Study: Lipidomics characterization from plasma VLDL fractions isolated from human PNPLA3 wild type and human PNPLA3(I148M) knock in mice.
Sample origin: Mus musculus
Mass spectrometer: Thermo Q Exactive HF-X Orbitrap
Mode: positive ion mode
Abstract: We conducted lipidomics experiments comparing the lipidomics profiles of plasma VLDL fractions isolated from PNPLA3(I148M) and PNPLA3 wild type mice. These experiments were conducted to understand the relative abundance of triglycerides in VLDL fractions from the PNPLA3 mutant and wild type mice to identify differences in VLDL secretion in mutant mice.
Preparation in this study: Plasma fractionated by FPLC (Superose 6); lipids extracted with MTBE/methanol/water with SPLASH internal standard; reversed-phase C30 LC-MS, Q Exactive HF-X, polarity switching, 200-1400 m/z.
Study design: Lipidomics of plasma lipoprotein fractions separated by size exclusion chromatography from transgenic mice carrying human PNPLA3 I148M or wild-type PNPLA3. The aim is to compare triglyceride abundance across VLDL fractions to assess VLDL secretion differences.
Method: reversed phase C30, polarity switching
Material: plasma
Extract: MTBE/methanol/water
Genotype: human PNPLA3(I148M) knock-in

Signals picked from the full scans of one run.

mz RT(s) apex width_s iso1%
785.6545 936 1.1e7 11 48
862.6332 941 2.2e6 11 56
728.5597 943 1.7e6 9 47
762.6018 944 1.3e7 12 47
754.5757 944 6.8e6 8 48
759.6386 945 6.6e6 10 54
772.6225 945 4.2e6 13 49
745.6571 947 1.3e6 17 -
788.6175 950 9.5e7 12 49
811.6696 950 3.0e7 9 53
723.6022 952 1.1e7 89 48
707.6070 952 4.4e6 230 -
605.5843 954 1.8e6 7 45
610.5405 954 1.5e6 6 35
730.5755 959 3.2e6 7 50
838.6331 964 4.4e6 11 53
785.6543 966 9.8e6 10 49
225.1711 968 4.1e6 410 -
814.6332 976 7.0e6 12 51
799.6701 980 5.9e6 11 54
802.6331 995 1.6e6 13 53
804.5916 995 3.9e6 6 50
773.6544 995 2.7e6 11 47
848.6539 1000 1.7e6 13 56
782.6067 1000 1.3e6 6 49
806.6069 1009 4.8e6 7 54
799.6701 1009 2.7e6 11 47
774.6382 1009 1.2e6 15 55
780.5910 1014 2.4e6 7 49
708.6103 1014 2.3e6 336 -
745.6573 1016 1.9e6 10 52
732.5907 1017 1.2e6 7 44
813.6856 1018 1.0e8 9 53
824.6532 1018 2.5e6 11 46
835.6671 1019 4.2e6 8 57
725.6089 1020 1.4e6 43 -
816.6488 1022 1.8e6 18 59
691.6119 1026 3.3e6 8 57
686.6572 1026 3.0e6 7 42
669.6298 1026 1.9e6 8 49
649.6613 1026 1.3e6 7 43
790.6330 1027 1.9e6 11 47
757.6938 1027 1.3e6 8 52
782.6070 1028 6.0e6 7 50
810.6862 1028 2.5e6 6 53
800.6532 1030 1.7e6 12 58
787.6700 1031 4.5e7 10 50
809.6533 1031 1.6e6 9 33
758.6067 1038 2.1e6 7 50
784.6673 1041 2.7e6 6 49
815.6946 1046 1.3e6 12 39
801.6855 1068 9.6e6 11 50
989.8632 1076 3.4e6 7 70
967.8813 1077 3.0e6 7 68
648.6296 1078 2.6e6 6 45
622.6141 1090 2.0e6 6 45
815.7012 1098 2.2e7 10 51
812.6988 1101 1.4e6 6 42
989.8632 1108 6.9e6 6 69
967.8814 1108 6.2e6 7 72
947.9127 1108 1.4e6 7 75
650.6453 1144 1.9e6 6 52
940.7404 1147 1.9e6 6 63
812.6563 1157 1.5e6 6 55
966.7560 1162 5.7e6 6 72
209.1762 1162 1.4e6 404 -
971.7114 1162 1.4e6 6 69
916.7403 1162 1.4e6 7 61
369.3517 1164 1.2e6 10 29
942.7559 1175 1.1e7 5 69
947.7113 1175 2.4e6 6 67
992.7717 1176 6.8e6 6 78
997.7273 1176 1.2e6 6 80
271.1516 1180 2.2e6 418 -
704.6359 1180 2.1e6 415 -
343.1728 1180 1.8e6 250 18
892.7401 1181 1.2e6 9 60
918.7557 1187 6.3e6 6 66
923.7113 1187 1.4e6 12 61
968.7717 1188 2.1e7 5 66
973.7269 1188 3.8e6 5 67
1039.8088 1188 1.6e6 5 83
944.7716 1200 2.4e7 6 67
949.7267 1200 4.1e6 7 64
1015.8089 1200 2.0e6 6 66
994.7873 1207 6.1e6 5 69
895.7592 1207 2.5e6 8 33
868.7401 1207 1.9e6 7 61
968.7713 1208 2.1e6 6 83
918.7559 1208 1.5e6 8 77
925.7268 1211 2.2e6 12 68
921.7747 1217 8.4e6 12 33
844.7398 1217 1.7e6 18 67
970.7871 1218 1.8e7 5 68
870.7557 1218 6.6e6 8 62
975.7424 1218 2.4e6 6 68
1041.8252 1218 1.4e6 5 85
894.7557 1219 8.5e6 6 61
899.7112 1219 1.4e6 7 70
944.7714 1220 3.8e6 6 70
901.7261 1221 2.0e6 10 61
211.1555 1228 1.8e6 436 -
946.7869 1228 4.7e7 5 68
951.7422 1228 4.8e6 6 62
1017.8244 1228 3.2e6 5 63
870.7554 1229 1.0e7 6 64
996.8021 1229 1.2e6 6 81
920.7713 1230 4.0e7 6 69
925.7265 1230 5.0e6 6 65
991.8086 1230 3.1e6 6 67
875.7115 1230 1.4e6 7 63
922.7870 1239 3.2e7 7 65
927.7422 1239 3.9e6 7 60
993.8243 1239 2.4e6 8 66
217.1047 1239 1.7e6 269 11
896.7714 1241 2.9e7 6 66
901.7265 1241 3.4e6 6 70
967.8089 1241 2.0e6 7 68
972.8024 1242 2.4e6 18 73
846.7556 1245 1.8e7 7 61
851.7109 1246 2.7e6 6 58
820.7397 1246 2.4e6 10 52
917.7922 1246 1.4e6 7 71
903.7420 1249 4.6e6 7 68
969.8241 1249 3.8e6 6 65
898.7867 1249 4.7e7 7 65
872.7714 1250 9.7e7 6 61
943.8083 1250 7.4e6 6 61
877.7263 1251 9.7e6 7 61
953.7578 1254 1.7e6 6 68
972.8018 1254 1.5e6 6 69
948.8026 1255 1.8e7 6 66
922.7871 1256 4.0e7 5 67
927.7423 1256 4.0e6 6 68
993.8247 1256 2.7e6 5 78
896.7715 1259 5.2e6 6 64
974.8175 1259 2.1e6 13 65
886.7871 1260 1.6e6 6 68
860.7711 1261 3.2e6 6 57
924.8025 1264 2.4e7 7 65
929.7576 1264 2.5e6 6 60
995.8396 1264 1.5e6 6 69
898.7869 1266 2.6e7 6 66
903.7421 1266 2.8e6 4 64
969.8240 1266 1.6e6 6 72
872.7715 1269 4.0e6 6 59
900.8378 1270 1.9e7 4 55
951.8203 1270 2.5e6 17 42
829.7993 1270 3.0e8 5 56
828.7934 1270 1.9e7 5 -
834.7540 1270 1.6e7 6 56
570.5471 1270 5.2e6 5 39
207.4451 1270 3.0e6 5 18
872.8421 1270 2.1e6 5 49
207.4513 1270 2.0e6 5 -
523.4719 1270 1.7e6 5 45
850.7279 1270 1.6e6 7 64
207.6958 1270 1.6e6 5 -
882.8263 1270 1.5e6 5 62
885.8233 1270 1.5e6 5 70
245.1246 1271 4.5e6 440 -
856.8095 1271 1.9e6 6 67
822.7555 1272 4.2e6 7 47
900.8012 1274 7.6e7 5 62
971.8391 1274 5.0e6 5 65
905.7572 1274 4.6e6 7 58
874.7870 1275 2.3e8 6 62
945.8238 1275 1.5e7 6 68
218.6917 1275 2.2e6 6 17
218.6984 1275 1.7e6 5 21
941.8296 1275 1.4e6 6 84
218.9424 1275 1.3e6 6 -
601.5190 1275 1.2e6 6 47
879.7417 1276 1.4e7 6 57
917.8296 1276 1.4e6 5 61
239.1115 1277 5.4e6 335 -
895.7160 1277 1.4e6 6 61
209.1008 1277 1.2e6 201 -
848.7712 1277 3.1e7 5 61
926.8171 1277 7.9e6 7 73
919.8065 1277 2.0e6 6 67
853.7267 1278 2.5e6 6 75
369.3518 1282 1.4e6 6 20
862.7871 1284 2.5e6 6 59
950.8184 1286 2.9e6 7 67
708.6104 1286 1.3e6 18 26
327.2505 1287 2.2e6 24 -
924.8027 1289 1.9e6 6 59
888.8028 1290 3.3e6 7 57
952.8327 1292 1.9e6 13 69
369.3516 1293 2.0e7 6 30
688.6036 1293 1.8e7 6 54
902.8181 1296 3.8e7 7 65
926.8183 1296 8.5e6 5 60
907.7728 1296 2.5e6 5 64
973.8551 1296 2.1e6 11 78
876.8027 1298 1.2e8 6 62
881.7576 1298 7.5e6 5 58
900.8024 1298 3.3e6 6 63
947.8397 1299 7.2e6 6 68
928.8330 1300 8.9e6 6 76
921.8222 1300 1.8e6 4 62
855.7432 1300 1.2e6 4 69
850.7869 1301 2.6e7 5 57
228.1960 1302 3.5e6 315 -
349.2948 1302 1.9e6 286 22
714.6192 1302 2.3e8 7 54
719.5740 1302 6.1e6 7 60
682.6546 1302 2.5e6 253 26
785.6557 1302 2.1e6 7 56
391.2839 1302 1.6e6 8 -
699.6030 1302 1.3e6 11 47
369.3516 1303 2.0e8 5 30
322.2951 1303 4.1e6 108 -
697.5928 1303 2.7e6 6 57
243.2110 1303 2.7e6 5 -
257.2265 1303 1.9e6 6 21
665.6561 1303 1.9e6 98 49
287.2733 1303 1.8e6 5 20
984.8785 1303 1.8e6 79 -
350.3263 1303 1.6e6 19 21
259.2420 1303 1.4e6 5 -
215.1797 1303 1.3e6 5 -
701.6198 1304 1.5e7 254 47
824.7706 1304 4.9e6 6 59
482.4056 1304 1.3e6 646 -
681.6510 1305 5.8e6 109 -
271.1515 1309 1.7e6 10 15
327.2505 1309 1.3e6 8 22
664.6035 1310 7.4e6 6 55
890.8182 1311 2.2e6 6 62
707.6071 1311 1.2e6 8 52
728.6348 1312 8.9e6 5 56
383.3672 1312 6.6e6 6 30
864.8021 1314 1.3e6 6 83
695.5740 1316 8.2e6 9 -
1041.9374 1316 2.0e6 7 87
386.3779 1316 1.9e6 7 -
221.2263 1316 1.6e6 6 -
224.9360 1316 1.4e6 6 -
369.3516 1317 9.0e8 6 29
690.6191 1317 5.6e8 6 52
673.5927 1317 1.1e7 5 52
243.2108 1317 1.0e7 6 21
257.2263 1317 7.0e6 7 20
259.2420 1317 5.8e6 6 16
287.2732 1317 5.5e6 6 21
215.1796 1317 5.4e6 6 20
233.2263 1317 4.3e6 6 20
203.1796 1317 4.2e6 7 16
247.2420 1317 4.1e6 6 22
229.1950 1317 4.0e6 6 17
273.2576 1317 3.7e6 6 31
761.6559 1317 3.3e6 8 51
201.1639 1317 3.3e6 6 -
219.2108 1317 3.0e6 6 -
305.2472 1317 2.2e6 6 -
205.1951 1317 2.0e6 5 -
313.2887 1317 1.6e6 6 -
860.8067 1317 1.5e6 7 -
285.2574 1317 1.5e6 5 -
217.1951 1318 2.9e6 6 -
261.2576 1318 2.0e6 7 -
245.2263 1318 1.6e6 5 -
299.2731 1318 1.3e6 6 -
235.2420 1318 1.2e6 5 -
696.5774 1319 3.6e6 10 -
438.3792 1320 2.3e6 563 -
834.7916 1320 1.5e6 6 -
680.4809 1320 1.4e6 11 -
702.6520 1320 1.4e6 17 -
422.3415 1321 4.3e6 11 35
742.6505 1321 2.5e6 6 62
391.2839 1321 1.9e6 12 -
397.3829 1322 2.2e6 6 30
716.6347 1323 5.8e6 8 60
305.2686 1323 2.9e6 108 -
410.3479 1323 2.1e6 441 -
904.8339 1324 1.1e7 6 60
394.3494 1324 2.2e6 322 -
956.8648 1324 1.8e6 6 74
231.1089 1325 3.8e6 19 8
383.3673 1327 3.6e7 6 30
704.6349 1327 2.4e7 7 54
878.8183 1327 1.0e7 6 62
930.8493 1328 2.9e6 13 73
910.8248 1330 1.5e6 5 66
852.8026 1330 3.2e6 6 64
707.6069 1330 1.4e6 12 54
271.1516 1331 1.8e6 13 13
327.2505 1331 1.3e6 11 17
305.2474 1332 1.6e6 7 23
789.6836 1333 1.3e6 17 49
397.3831 1334 2.1e7 6 31
718.6503 1334 1.5e7 6 57
267.1064 1335 6.0e6 364 9
640.6035 1336 4.8e6 4 46
422.3416 1337 4.9e6 12 33
686.6281 1337 4.1e6 149 -
663.4543 1337 2.0e6 14 -
454.3742 1337 1.3e6 403 -
671.5741 1337 4.6e6 10 46
657.5937 1337 1.6e6 48 -
259.2420 1338 4.7e6 6 22
245.2264 1338 2.0e6 6 -
369.3516 1339 7.4e8 6 30
666.6189 1339 3.8e8 6 50
257.2263 1339 7.2e6 6 20
1017.9369 1339 6.7e6 6 70
215.1796 1339 4.9e6 6 20
287.2731 1339 4.6e6 6 22
203.1796 1339 3.7e6 6 -
229.1950 1339 3.7e6 5 19
247.2420 1339 3.4e6 6 19
219.2108 1339 3.0e6 7 -
273.2574 1339 3.0e6 6 28
649.5931 1339 2.8e6 6 48
201.1639 1339 2.7e6 6 -
217.1952 1339 2.5e6 6 23
285.2574 1339 1.5e6 6 -
313.2886 1339 1.5e6 6 -
221.2263 1339 1.3e6 6 -
339.3453 1339 1.3e6 21 -
224.9350 1339 1.2e6 9 -
243.2108 1340 9.8e6 6 18
233.2264 1340 2.7e6 8 -
737.6562 1340 2.7e6 6 57
386.3778 1340 2.3e6 6 43
261.2576 1340 1.8e6 8 -
205.1951 1340 1.7e6 6 -
692.6345 1342 3.0e7 5 49
680.4811 1342 1.5e6 13 -
685.6249 1343 8.4e6 114 -
391.2840 1343 2.0e6 13 27
888.8384 1343 1.6e6 6 71
436.3576 1343 1.4e6 22 35
366.3215 1344 3.0e6 441 -
862.8231 1345 2.4e6 6 75
932.8652 1346 1.9e6 7 75
383.3673 1348 1.9e7 6 29
680.6349 1348 8.7e6 6 -
906.8495 1350 2.1e6 7 67
397.3831 1354 8.3e6 6 33
694.6509 1354 4.2e6 6 54
880.8340 1356 1.5e6 6 61
271.1516 1357 2.1e6 19 13
327.2506 1357 2.0e6 16 18
408.3087 1357 1.3e6 17 25
723.6021 1358 8.4e6 17 -
707.6071 1358 2.3e6 12 56
704.6355 1358 2.1e6 15 24
343.1728 1358 1.6e6 18 19
681.6513 1365 4.3e6 167 -
864.8387 1365 2.2e6 7 59
675.6785 1365 3.4e7 6 47
422.3417 1365 4.9e6 10 30
1026.9964 1365 3.2e6 6 83
674.6724 1365 2.3e6 6 -
663.4542 1365 2.0e6 10 45
369.3517 1366 2.7e8 6 30
338.3416 1366 3.7e6 75 -
243.2109 1366 2.8e6 7 20
257.2264 1366 2.1e6 6 22
391.2840 1366 1.9e6 10 29
287.2732 1366 1.7e6 5 20
215.1797 1366 1.6e6 6 17
259.2420 1366 1.6e6 6 22
916.8693 1366 1.5e6 10 64
680.4809 1366 1.5e6 10 44
247.2420 1366 1.3e6 6 21
386.3778 1366 1.3e6 6 29
668.6348 1367 2.6e7 6 50
1019.9531 1367 2.1e6 7 97
890.8547 1372 2.1e6 6 66
327.2505 1373 1.9e6 7 21
383.3673 1376 3.1e6 6 31
369.3517 1379 7.8e7 6 29
642.6192 1380 4.5e6 5 48
391.2841 1380 1.4e6 7 36
918.8864 1387 1.3e6 9 66
892.8707 1394 1.9e6 9 70
253.0908 1395 5.8e6 178 -
343.1728 1432 2.0e6 139 -
704.6358 1432 2.5e6 136 -
725.6087 1448 1.5e6 135 -
408.3087 1452 1.5e6 137 -
1005.8582 1467 1.4e6 135 -
687.6346 1479 1.3e6 179 -
271.1516 1485 2.6e6 152 -
708.6103 1485 1.9e6 135 -
703.6317 1488 5.8e6 137 -
707.6070 1488 3.6e6 135 -
724.6054 1489 5.8e6 136 -
723.6021 1498 1.1e7 136 -
205.1296 1514 1.4e6 156 -
369.3516 1517 1.7e6 3 -
303.1176 1517 1.8e6 151 -
202.1300 1517 1.5e6 181 -
225.0959 1518 5.7e6 140 7
327.2506 1518 3.4e6 140 18
